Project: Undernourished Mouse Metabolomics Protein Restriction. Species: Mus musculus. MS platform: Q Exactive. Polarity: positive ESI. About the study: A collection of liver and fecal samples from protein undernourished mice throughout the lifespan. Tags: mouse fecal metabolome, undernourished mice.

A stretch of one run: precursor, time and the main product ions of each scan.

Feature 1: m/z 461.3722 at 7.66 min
mz_values = [69.0715,81.0716,83.0875,93.0718,95.0874,109.1036,119.0876,149.0993,151.0785,165.0945,177.0947,205.1272,425.3523,443.3597]
intensity_values = [29,36,13,16,27,11,10,68,13,100,18,14,20,12]

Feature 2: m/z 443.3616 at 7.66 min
mz_values = [55.0557,67.0559,69.0714,79.0559,81.0716,83.0872,93.0717,95.0875,109.1035,123.1195,149.0992,165.0945,205.1269,425.3505]
intensity_values = [14,10,32,10,32,11,12,27,18,11,100,89,14,14]

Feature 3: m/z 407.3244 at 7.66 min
mz_values = [55.0557,57.0714,69.0714,71.0871,81.0717,83.0873,85.1031,95.0874,97.1033,111.1192,119.0881,151.0786,163.0789,165.0945]
intensity_values = [52,70,100,53,22,72,27,20,51,35,18,23,16,28]

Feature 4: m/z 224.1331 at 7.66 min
mz_values = [56.9436,58.0665,72.9386,79.0559,91.0561,93.0719,97.9709,113.9661,121.0674,131.9772,141.9617,159.9726,165.0581,224.1328]
intensity_values = [18,13,12,24,18,69,16,64,22,12,27,35,39,100]

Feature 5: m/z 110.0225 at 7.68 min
mz_values = [72.9387,78.0004,87.0059,96.0112]
intensity_values = [3,24,100,7]

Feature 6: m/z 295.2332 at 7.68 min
mz_values = [55.0556,67.0558,69.0714,79.0559,81.0353,81.0716,93.0720,95.0511,95.0875,105.0722,107.0877,109.1035,151.1154,277.2221]
intensity_values = [28,48,38,37,69,49,35,35,21,21,26,17,34,100]

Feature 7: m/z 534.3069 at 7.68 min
mz_values = [56.9352,67.0559,86.0983,93.0721,104.1092,116.8851,123.0427,197.2076,315.1452,362.0846,406.1213,475.2300,534.3093]
intensity_values = [4,4,17,6,100,4,4,5,5,5,5,15,12]

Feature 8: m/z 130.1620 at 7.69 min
mz_values = [57.0714,74.0980,78.0004,86.0081,87.0059,88.1140,96.0113,113.9663,130.1619]
intensity_values = [7,8,8,2,41,59,3,7,100]

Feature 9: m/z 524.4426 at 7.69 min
mz_values = [55.0556,69.0716,81.0716,83.0872,95.0875,107.0880,109.1037,149.0996,163.0786,165.0946,205.1264,299.2660,425.3500,443.3630]
intensity_values = [10,17,27,10,27,11,14,76,14,100,18,9,45,37]

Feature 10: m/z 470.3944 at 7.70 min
mz_values = [55.0556,57.0714,69.0714,71.0871,83.0872,85.1029,95.0876,97.1034,111.1193,151.0783,165.0951,371.3016,389.3143,407.3239]
intensity_values = [29,56,88,41,60,34,23,41,30,24,26,28,31,100]

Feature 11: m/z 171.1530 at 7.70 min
mz_values = [55.0556,72.0460,83.0872,89.0729,100.1143,109.0608,130.8360,139.1299,171.1529]
intensity_values = [19,100,28,97,6,4,3,3,98]

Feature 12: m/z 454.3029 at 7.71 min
mz_values = [57.0713,62.0615,71.0871,81.0716,83.0872,85.1030,95.0876,98.9863,155.0137,282.2854,313.2803,393.2477,436.2914,454.3045]
intensity_values = [22,29,14,5,4,8,9,5,5,10,100,8,6,4]

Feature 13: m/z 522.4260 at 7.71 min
mz_values = [69.0714,86.0982,93.0720,95.0874,105.0721,109.1034,125.0027,149.0994,165.0947,180.8845,184.0774,203.1109,205.1263,441.3467]
intensity_values = [5,26,5,7,3,5,17,4,27,3,100,4,6,28]

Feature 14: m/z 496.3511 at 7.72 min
mz_values = [57.0713,60.0823,71.0745,71.0871,86.0982,104.1092,125.0026,184.0773,299.2648,478.3389,496.3499]
intensity_values = [5,14,4,3,45,100,22,88,5,9,40]

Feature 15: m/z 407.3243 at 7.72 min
mz_values = [55.0557,57.0714,69.0714,71.0871,81.0716,83.0873,85.1030,95.0873,97.1032,111.1192,151.0787,165.0945,177.0946,245.1579]
intensity_values = [46,79,100,54,25,85,31,19,59,36,24,33,17,19]

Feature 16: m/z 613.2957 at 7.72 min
mz_values = [81.0715,126.0246,159.1204,199.1526,208.0682,209.1362,227.1485,227.1847,319.2484,337.2590,462.2766,480.2865,498.3000,516.3086]
intensity_values = [18,69,16,15,16,18,12,13,19,35,100,49,39,15]

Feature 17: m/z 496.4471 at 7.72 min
mz_values = [57.0713,60.0823,71.0745,71.0871,86.0983,104.1092,125.0026,184.0773,299.2646,478.3391]
intensity_values = [5,14,5,3,46,100,24,88,4,8]

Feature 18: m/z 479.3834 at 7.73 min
mz_values = [55.0556,67.0558,69.0715,81.0716,95.0877,107.0877,109.1035,123.1196,149.0993,165.0946,203.1114,205.1270,425.3495,443.3619]
intensity_values = [10,11,18,24,22,8,12,9,15,100,7,12,15,14]

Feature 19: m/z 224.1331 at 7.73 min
mz_values = [56.9437,58.0666,79.0559,91.0562,93.0719,97.9708,113.9662,121.0673,131.9771,141.9616,155.9779,159.9725,165.0582,224.1329]
intensity_values = [20,15,19,17,64,18,71,22,14,35,14,39,38,100]

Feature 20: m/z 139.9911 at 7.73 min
mz_values = [55.0305,57.9362,58.0667,69.0716,70.0668,72.0821,79.0035,83.0621,111.9703,111.9817,116.9744,123.0944]
intensity_values = [6,25,60,6,9,5,5,14,5,5,100,9]

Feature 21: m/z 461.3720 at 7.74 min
mz_values = [67.0557,69.0715,81.0715,95.0876,109.1033,119.0877,123.1199,133.1037,137.0992,149.0993,163.0793,165.0944,205.1266,425.3507]
intensity_values = [13,14,22,25,12,9,12,10,9,47,10,100,11,16]

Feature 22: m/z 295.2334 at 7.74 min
mz_values = [55.0557,67.0558,69.0713,79.0559,81.0352,81.0716,93.0719,95.0512,95.0874,105.0722,107.0880,133.1039,151.1150,277.2220]
intensity_values = [24,25,23,25,48,33,27,29,21,16,19,14,25,100]

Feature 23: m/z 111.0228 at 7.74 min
mz_values = [70.0667,79.0006,80.9567,83.0621,87.0059,88.0061,97.0116,98.0095]
intensity_values = [31,8,4,5,6,100,45,4]

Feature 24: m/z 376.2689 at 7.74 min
mz_values = [95.0876,122.0753,123.0831,135.0833,150.0708,151.0786,152.0865,173.0996,187.1160,189.0949,191.1107,330.2621,358.2569,376.2682]
intensity_values = [6,6,9,4,18,100,7,4,6,5,18,5,10,61]

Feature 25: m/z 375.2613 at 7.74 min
mz_values = [55.0556,81.0716,95.0875,109.1038,135.0830,149.0994,151.0787,177.0950,185.1003,189.0949,191.1108,203.1103,205.1268,357.2493]
intensity_values = [14,18,10,10,16,82,100,43,17,14,47,12,13,16]

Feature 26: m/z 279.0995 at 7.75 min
mz_values = [57.0714,67.0559,95.0506,98.0829,121.0311,149.0266,173.0543,201.0509,219.0617,219.0952,279.0994]
intensity_values = [11,3,2,2,3,73,5,34,43,2,100]

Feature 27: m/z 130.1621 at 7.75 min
mz_values = [57.0713,74.0253,74.0980,78.0004,87.0059,88.1140,96.0115,113.9663,130.1619]
intensity_values = [7,2,10,7,30,56,2,6,100]

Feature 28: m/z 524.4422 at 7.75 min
mz_values = [57.0714,69.0714,81.0715,83.0874,93.0713,95.0875,109.1037,137.0989,149.0993,163.0787,165.0945,205.1267,425.3470,443.3593]
intensity_values = [6,12,24,6,5,19,11,8,20,10,100,8,19,27]

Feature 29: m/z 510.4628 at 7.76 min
mz_values = [69.0714,81.0715,95.0874,126.0246,149.0993,151.0786,189.1315,191.1105,411.3700]
intensity_values = [3,6,4,5,100,22,4,4,21]

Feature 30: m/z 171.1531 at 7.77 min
mz_values = [55.0557,72.0460,83.0872,89.0729,100.1144,171.1528]
intensity_values = [23,100,29,88,4,86]

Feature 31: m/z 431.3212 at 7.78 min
mz_values = [55.0557,60.0458,69.0714,106.0521,116.0367,145.0639,149.0993,150.1030,251.2421,280.2684,298.2789,326.2752,395.2975,413.3093]
intensity_values = [15,40,20,100,33,99,29,22,17,17,27,60,18,60]

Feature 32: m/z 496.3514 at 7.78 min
mz_values = [57.0714,69.0714,71.0870,81.0716,85.1031,95.0875,104.1092,135.0834,149.0996,184.0774,225.2259,299.2648,317.2753,415.3665]
intensity_values = [49,28,40,26,24,40,83,36,31,60,26,100,29,29]

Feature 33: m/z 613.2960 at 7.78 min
mz_values = [81.0715,95.0875,126.0247,159.1201,171.1197,208.0683,209.1370,227.1477,319.2494,337.2591,462.2767,480.2880,498.3016,516.3096]
intensity_values = [12,12,71,14,12,13,23,17,12,35,100,57,35,15]

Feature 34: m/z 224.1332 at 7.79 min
mz_values = [56.9437,58.0666,72.9387,79.0560,91.0563,93.0719,97.9709,113.9661,121.0674,131.9770,141.9616,159.9726,165.0580,224.1328]
intensity_values = [21,19,16,24,19,72,28,92,27,19,47,55,37,100]

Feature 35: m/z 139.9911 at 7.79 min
mz_values = [55.0306,57.9363,58.0666,69.0717,69.9193,70.0667,83.0621,116.9743,139.9909]
intensity_values = [8,31,61,5,5,9,33,100,7]

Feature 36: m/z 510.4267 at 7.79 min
mz_values = [69.0715,81.0716,95.0876,121.1039,149.0993,151.0786,177.0947,189.1304,191.1110,205.1271,411.3710,429.3376]
intensity_values = [3,5,5,3,100,14,3,3,6,5,26,4]

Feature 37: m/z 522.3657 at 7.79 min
mz_values = [55.0558,60.0823,69.0715,71.0745,86.0982,98.9862,104.1092,125.0025,149.0991,184.0773,504.3549,522.3666]
intensity_values = [4,17,6,4,51,6,100,32,6,98,8,40]

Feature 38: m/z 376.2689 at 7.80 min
mz_values = [95.0875,107.0514,122.0753,123.0833,150.0708,151.0786,152.0867,173.1001,187.1159,189.0954,191.1107,330.2621,358.2572,376.2684]
intensity_values = [6,4,7,9,20,100,6,5,7,7,16,6,13,71]

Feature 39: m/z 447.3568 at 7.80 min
mz_values = [67.0557,69.0715,81.0716,95.0876,123.0831,123.1192,135.0833,149.0993,151.0786,167.0739,177.0949,191.1105,205.1268,429.3434]
intensity_values = [7,7,17,19,9,7,10,52,100,9,27,41,21,8]

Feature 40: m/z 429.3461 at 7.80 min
mz_values = [69.0714,81.0716,93.0717,95.0875,121.1037,149.0993,151.0785,177.0948,191.1106,205.1269]
intensity_values = [5,9,4,8,4,100,23,12,13,7]

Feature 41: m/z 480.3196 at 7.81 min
mz_values = [55.0557,62.0616,69.0715,81.0714,83.0874,86.0982,95.0876,104.1093,125.0027,149.0993,165.0945,184.0769,308.3026,339.2964]
intensity_values = [22,35,30,23,15,25,21,37,17,30,44,16,17,100]

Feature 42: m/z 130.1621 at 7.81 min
mz_values = [57.0713,74.0252,74.0979,78.0004,86.0982,87.0059,88.1139,96.0114,113.9661,130.1618]
intensity_values = [6,2,7,8,2,40,54,3,7,100]

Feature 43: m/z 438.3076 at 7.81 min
mz_values = [55.0556,56.0509,57.0714,67.0558,69.0714,83.0873,84.0826,95.0874,98.9863,155.0137,266.2898,284.3005,420.2956,438.3067]
intensity_values = [10,7,8,7,10,10,26,6,6,11,100,51,32,62]

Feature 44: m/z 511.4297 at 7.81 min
mz_values = [69.0716,81.0716,95.0874,149.0993,150.1026,151.0786,339.2965,411.3712,412.3747]
intensity_values = [4,4,4,100,20,7,3,14,16]

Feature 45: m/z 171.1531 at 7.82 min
mz_values = [55.0557,72.0460,83.0873,89.0729,122.1535,142.1670,143.1210,171.1529]
intensity_values = [22,100,27,95,4,5,4,97]

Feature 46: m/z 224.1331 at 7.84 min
mz_values = [56.9437,58.0666,72.9387,79.0559,91.0563,93.0720,97.9710,113.9662,121.0673,131.9771,141.9618,159.9726,165.0584,224.1330]
intensity_values = [20,15,20,25,17,77,22,95,23,17,44,52,41,100]

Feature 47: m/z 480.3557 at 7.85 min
mz_values = [60.0823,62.0616,69.0714,71.0745,86.0984,98.9864,104.1093,125.0027,149.0993,181.0300,184.0776,240.1051,339.2964,480.3554]
intensity_values = [16,7,6,9,84,7,100,52,8,16,33,9,27,99]

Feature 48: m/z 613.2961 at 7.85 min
mz_values = [95.0876,119.0883,121.1040,126.0247,159.1202,208.0681,209.1370,227.1477,319.2489,337.2611,462.2765,480.2875,498.3006,516.3118]
intensity_values = [16,15,12,88,13,19,16,19,18,37,100,71,34,19]

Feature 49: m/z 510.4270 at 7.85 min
mz_values = [81.0716,95.0876,149.0994,151.0786,177.0951,184.0769,189.1317,191.1109,411.3713,429.3443]
intensity_values = [4,4,100,11,4,4,4,7,24,5]

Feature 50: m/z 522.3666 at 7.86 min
mz_values = [60.0823,69.0713,86.0982,104.1092,125.0025,165.0948,184.0773,504.3521,522.3657]
intensity_values = [17,3,48,100,23,3,92,8,36]

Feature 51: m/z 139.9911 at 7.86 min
mz_values = [57.9363,58.0666,69.0715,70.0667,72.0826,83.0620,116.9745]
intensity_values = [28,70,10,14,5,22,100]

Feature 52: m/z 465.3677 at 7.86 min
mz_values = [81.0715,95.0875,123.0834,135.0833,149.0994,150.0708,150.1028,151.0787,152.0824,177.0945,191.1108,205.1266,429.3419,465.3611]
intensity_values = [9,13,9,6,53,7,6,100,11,14,26,10,14,7]

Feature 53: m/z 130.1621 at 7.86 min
mz_values = [57.0714,74.0980,78.0004,86.0983,87.0060,88.1140,96.0114,113.9662,130.1620]
intensity_values = [7,8,5,2,23,52,2,5,100]

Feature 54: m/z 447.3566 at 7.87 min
mz_values = [69.0714,81.0716,93.0719,95.0877,109.1037,121.1039,123.0831,135.0834,149.0994,151.0787,167.0740,177.0946,191.1106,205.1269]
intensity_values = [5,9,4,7,4,4,6,4,100,56,5,9,17,8]

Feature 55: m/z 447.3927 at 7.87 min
mz_values = [57.0713,69.0714,81.0715,93.0718,95.0876,109.1035,121.1036,123.0831,149.0993,151.0786,167.0737,177.0944,191.1106,205.1263]
intensity_values = [3,4,7,4,8,4,4,6,100,61,5,9,15,8]

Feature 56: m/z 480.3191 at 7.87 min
mz_values = [55.0558,60.0823,62.0615,69.0714,71.0744,83.0872,86.0982,98.9864,104.1092,125.0026,181.0299,184.0775,240.1047,339.2961]
intensity_values = [5,19,8,7,12,6,84,8,100,57,15,36,9,26]

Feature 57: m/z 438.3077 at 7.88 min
mz_values = [55.0557,56.0509,57.0713,69.0714,81.0716,83.0872,84.0826,98.9861,155.0138,266.2896,284.3005,364.2688,420.2961,438.3070]
intensity_values = [11,7,7,10,5,6,26,8,11,100,46,7,37,69]

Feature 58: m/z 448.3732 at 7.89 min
mz_values = [57.0349,67.0557,69.0714,81.0716,95.0875,109.1036,121.1039,135.1196,149.0993,150.1029,151.0786,152.0818,247.2471,339.2970]
intensity_values = [25,44,27,51,67,38,28,24,73,22,100,31,38,31]

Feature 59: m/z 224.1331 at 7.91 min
mz_values = [56.9437,58.0666,72.9386,79.0559,91.0562,93.0719,97.9709,113.9662,121.0674,131.9773,141.9617,159.9727,165.0582,224.1328]
intensity_values = [21,15,18,24,18,73,27,91,22,18,47,53,41,100]

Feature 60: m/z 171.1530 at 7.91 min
mz_values = [55.0557,72.0460,83.0873,88.9849,89.0729,94.0956,110.9406,171.1529]
intensity_values = [22,100,32,4,100,3,3,91]

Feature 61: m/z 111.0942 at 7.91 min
mz_values = [70.0667,79.0006,83.0625,87.0060,88.0062,89.0037,93.0469,97.0118,111.0941]
intensity_values = [18,2,2,5,35,3,5,21,100]

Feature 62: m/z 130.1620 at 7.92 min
mz_values = [57.0713,59.0619,70.0666,72.0460,72.0823,74.0980,78.0005,85.0778,87.0060,87.0935,88.1140,113.0730,113.9662,130.1619]
intensity_values = [8,3,3,2,13,8,4,3,22,3,53,4,6,100]

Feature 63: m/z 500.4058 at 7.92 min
mz_values = [55.0557,67.0558,69.0715,71.0870,81.0716,83.0874,89.0616,95.0875,97.1032,109.1039,123.1197,137.1355,387.2981,405.3075]
intensity_values = [20,19,30,16,100,18,21,63,20,49,26,20,66,52]

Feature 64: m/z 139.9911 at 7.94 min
mz_values = [55.0307,57.9363,58.0207,58.0667,69.0714,70.0668,83.0621,115.0827,116.9745,123.0942]
intensity_values = [5,25,4,48,6,10,22,5,100,7]

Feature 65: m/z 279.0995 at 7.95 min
mz_values = [55.0556,57.0714,81.0716,95.0509,121.0311,149.0266,173.0553,188.7785,201.0508,219.0618,249.8355,279.0991]
intensity_values = [2,4,3,3,4,59,5,2,27,40,2,100]

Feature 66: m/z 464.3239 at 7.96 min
mz_values = [81.0716,84.0825,95.0876,123.0829,149.0993,150.0708,151.0786,165.0946,191.1111,292.3057,310.3170,388.3045,428.3350,446.3571]
intensity_values = [7,7,10,7,8,17,100,8,17,19,15,7,18,17]

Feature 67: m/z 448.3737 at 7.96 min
mz_values = [55.0557,67.0557,69.0714,81.0716,83.0873,95.0875,109.1037,121.1039,135.1197,149.0992,150.1031,151.0785,247.2463,339.2951]
intensity_values = [23,42,30,70,24,80,34,37,28,100,33,63,46,39]

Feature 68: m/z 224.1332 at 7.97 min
mz_values = [56.9436,58.0665,72.9388,79.0560,91.0561,93.0720,97.9709,113.9662,121.0674,131.9772,141.9618,159.9726,165.0582,224.1329]
intensity_values = [22,14,13,23,20,76,23,84,22,17,49,56,38,100]

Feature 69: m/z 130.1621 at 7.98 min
mz_values = [57.0713,74.0980,78.0005,86.0982,87.0060,88.1140,96.0114,113.9664,130.1619]
intensity_values = [6,9,6,3,32,48,2,7,100]

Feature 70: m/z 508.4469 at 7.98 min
mz_values = [60.0822,69.0714,81.0716,86.0983,95.0878,104.1093,121.1035,125.0027,149.0994,165.0943,167.0741,184.0772,427.3671,445.3407]
intensity_values = [7,4,7,14,3,45,4,9,100,6,7,5,29,6]

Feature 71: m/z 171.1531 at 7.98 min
mz_values = [55.0558,67.0294,72.0460,83.0873,87.0083,89.0729,135.9521,171.1529]
intensity_values = [21,3,100,34,4,92,3,100]

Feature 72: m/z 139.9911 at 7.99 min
mz_values = [54.0416,54.0447,55.0306,57.9362,58.0666,69.0716,70.0666,72.0825,83.0621,116.9745]
intensity_values = [5,4,9,23,85,10,13,5,28,100]

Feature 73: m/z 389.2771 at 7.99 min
mz_values = [55.0557,69.0714,81.0716,95.0874,107.0882,109.1036,149.0993,165.0946,177.0948,191.1103,203.1110,205.1270,371.2652,389.2764]
intensity_values = [10,15,11,9,10,11,18,100,12,10,13,15,24,17]

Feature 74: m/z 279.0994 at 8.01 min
mz_values = [57.0714,81.0717,105.8714,108.0463,112.0724,141.0808,149.0265,173.0551,182.8718,201.0502,219.0616,279.0989]
intensity_values = [4,3,2,3,3,2,55,8,2,30,40,100]

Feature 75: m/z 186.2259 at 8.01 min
mz_values = [57.0713,60.9397,74.0979,100.9692,115.9563,116.9540,116.9741,117.9620,117.9823,118.9702,119.9779,130.1617,163.9683,186.2256]
intensity_values = [7,3,5,8,4,6,3,5,3,17,19,18,4,100]

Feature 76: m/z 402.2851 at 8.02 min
mz_values = [67.0557,93.0720,95.0876,105.0722,122.0750,123.0830,137.0621,150.0705,151.0786,152.0858,189.0953,191.1115,384.2786,402.2841]
intensity_values = [5,5,7,4,7,10,8,14,100,5,7,13,8,63]

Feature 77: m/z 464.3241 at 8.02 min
mz_values = [55.0557,67.0558,69.0715,81.0716,84.0826,95.0875,98.9860,151.0788,165.0580,165.0944,292.3062,310.3166,446.3087,464.3232]
intensity_values = [17,21,17,32,24,22,12,16,32,38,82,73,48,100]

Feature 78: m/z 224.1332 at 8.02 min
mz_values = [56.9437,72.9387,79.0560,91.0562,93.0719,97.9708,113.9661,121.0674,131.9772,141.9617,155.9781,159.9726,165.0582,224.1328]
intensity_values = [25,17,20,18,73,23,93,26,23,37,16,49,41,100]

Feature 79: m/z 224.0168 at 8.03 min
mz_values = [56.9437,58.0666,72.9387,79.0559,91.0562,93.0719,97.9709,113.9662,121.0676,131.9772,141.9616,155.9783,159.9727,165.0582]
intensity_values = [23,14,18,21,18,78,23,100,26,24,55,13,59,48]

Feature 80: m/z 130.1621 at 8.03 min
mz_values = [57.0714,74.0980,78.0004,86.0982,87.0059,88.1140,113.9662,130.1619]
intensity_values = [7,9,4,2,22,52,5,100]

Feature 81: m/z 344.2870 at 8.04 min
mz_values = [55.0557,57.0713,67.0558,69.0714,71.0872,76.0409,81.0716,83.0873,95.0875,97.1034,121.1037,135.1197,233.2309,326.2755]
intensity_values = [11,10,7,25,6,100,8,13,12,10,9,8,6,34]

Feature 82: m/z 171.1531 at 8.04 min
mz_values = [55.0557,70.0760,72.0460,72.0822,83.0872,89.0729,100.1139,171.1529]
intensity_values = [24,3,96,3,30,90,4,100]

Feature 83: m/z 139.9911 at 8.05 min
mz_values = [55.0304,55.0386,57.9362,58.0666,69.0714,70.0668,83.0621,116.9745,123.0946,123.9075]
intensity_values = [10,6,32,100,17,25,31,95,11,7]

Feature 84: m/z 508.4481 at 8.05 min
mz_values = [60.0823,69.0716,81.0717,86.0982,95.0874,104.1093,109.1034,149.0995,165.0583,165.0944,167.0739,205.1259,427.3694,445.3415]
intensity_values = [12,11,19,30,20,100,13,59,51,96,34,20,16,38]

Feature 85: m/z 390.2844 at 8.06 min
mz_values = [81.0715,109.1037,121.0673,136.0911,137.0992,149.0992,164.0868,165.0946,166.0988,205.1263,344.2765,372.2719,390.2841]
intensity_values = [3,5,7,13,10,3,30,100,4,7,8,13,87]

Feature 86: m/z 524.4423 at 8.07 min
mz_values = [67.0557,69.0714,81.0716,83.0872,95.0875,109.1036,123.1195,149.0993,163.1152,165.0945,177.0950,205.1266,425.3503,443.3607]
intensity_values = [9,10,30,6,15,11,9,15,12,100,7,15,13,65]

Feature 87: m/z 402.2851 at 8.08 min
mz_values = [67.0557,81.0715,95.0876,107.0513,122.0754,123.0832,135.0835,150.0708,151.0786,152.0859,189.0947,191.1106,384.2732,402.2844]
intensity_values = [3,4,7,4,7,10,3,19,100,5,4,18,8,76]

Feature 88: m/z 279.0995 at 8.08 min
mz_values = [51.0380,57.0714,71.9062,79.0722,105.0723,124.0891,149.0266,171.0390,173.0544,201.0504,204.0479,219.0616,279.0988]
intensity_values = [2,3,2,2,3,3,58,3,6,33,4,41,100]

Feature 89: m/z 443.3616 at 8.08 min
mz_values = [67.0557,69.0714,81.0716,95.0876,109.1036,137.0990,149.0994,163.1152,165.0946,177.0945,191.1106,205.1270,425.3496,443.3607]
intensity_values = [9,10,29,16,14,9,13,9,100,7,7,9,8,15]

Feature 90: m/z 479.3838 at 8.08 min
mz_values = [67.0558,69.0715,81.0716,95.0876,109.1036,123.1195,137.0990,149.0995,163.1151,165.0946,177.0948,205.1268,425.3496,443.3617]
intensity_values = [8,8,25,16,12,6,7,12,9,100,10,9,8,31]

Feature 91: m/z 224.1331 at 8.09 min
mz_values = [56.9437,58.0666,72.9386,79.0559,91.0561,93.0719,97.9709,113.9662,121.0675,131.9773,141.9617,159.9726,165.0582,224.1328]
intensity_values = [20,15,15,19,17,71,22,85,23,19,44,50,39,100]
